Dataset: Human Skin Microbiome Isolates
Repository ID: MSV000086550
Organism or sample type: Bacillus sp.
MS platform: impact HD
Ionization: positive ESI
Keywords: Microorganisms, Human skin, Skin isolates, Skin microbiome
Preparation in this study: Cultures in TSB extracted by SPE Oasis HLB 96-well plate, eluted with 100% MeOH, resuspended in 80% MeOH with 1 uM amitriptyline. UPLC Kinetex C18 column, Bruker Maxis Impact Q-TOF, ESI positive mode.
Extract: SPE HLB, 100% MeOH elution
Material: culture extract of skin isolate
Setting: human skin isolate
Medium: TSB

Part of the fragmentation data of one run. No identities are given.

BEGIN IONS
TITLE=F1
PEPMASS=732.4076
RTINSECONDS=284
102.029 38
115.063 79
136.054 79
198.108 27
226.103 100
254.234 34
356.270 25
384.267 63
540.765 21
732.408 37
END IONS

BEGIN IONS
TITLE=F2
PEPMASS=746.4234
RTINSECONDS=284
102.030 34
115.063 56
136.054 36
226.104 100
254.235 25
356.271 26
384.267 45
554.785 37
555.286 26
746.423 49
END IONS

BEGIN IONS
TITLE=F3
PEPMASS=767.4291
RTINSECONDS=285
115.063 39
136.053 54
185.110 51
198.108 18
226.103 86
758.913 21
759.416 18
765.395 100
765.897 70
767.425 52
END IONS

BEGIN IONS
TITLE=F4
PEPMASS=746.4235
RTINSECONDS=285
102.030 32
115.062 56
136.054 37
226.104 100
254.235 29
356.272 25
384.268 49
554.785 39
555.286 32
746.422 58
END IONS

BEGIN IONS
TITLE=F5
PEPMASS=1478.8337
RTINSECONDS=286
966.464 4
967.463 2
1080.543 1
1463.812 2
1464.822 2
1465.816 1
1478.834 100
END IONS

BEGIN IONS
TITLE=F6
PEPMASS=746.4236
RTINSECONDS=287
102.030 31
115.063 57
136.054 34
198.107 23
226.104 100
254.235 24
384.267 43
554.786 32
555.286 24
746.422 44
END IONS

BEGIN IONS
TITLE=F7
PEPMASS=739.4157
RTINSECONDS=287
102.030 37
115.063 75
136.054 70
226.104 100
268.251 33
370.288 27
398.284 58
540.769 28
730.910 23
739.415 54
END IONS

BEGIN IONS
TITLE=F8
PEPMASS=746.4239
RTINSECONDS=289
102.030 28
115.063 55
136.054 34
198.107 22
226.104 100
384.267 36
389.175 21
554.785 25
555.286 22
746.422 39
END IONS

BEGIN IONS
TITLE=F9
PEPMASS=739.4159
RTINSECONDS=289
70.036 20
102.029 43
115.062 85
136.054 69
226.104 100
268.250 33
370.287 28
398.284 52
540.769 21
739.415 38
END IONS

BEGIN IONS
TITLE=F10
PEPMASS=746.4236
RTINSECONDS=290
102.030 30
115.063 55
136.054 42
198.107 23
226.104 100
231.083 20
384.269 18
398.284 26
547.777 19
746.423 37
END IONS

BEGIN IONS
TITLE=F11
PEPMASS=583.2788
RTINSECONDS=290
371.226 5
441.307 7
483.284 22
484.286 6
485.299 100
486.302 43
487.306 8
END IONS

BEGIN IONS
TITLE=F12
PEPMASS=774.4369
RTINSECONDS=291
115.062 40
136.054 52
185.110 67
198.108 22
226.104 96
765.921 29
766.426 31
772.404 100
772.907 82
774.434 70
END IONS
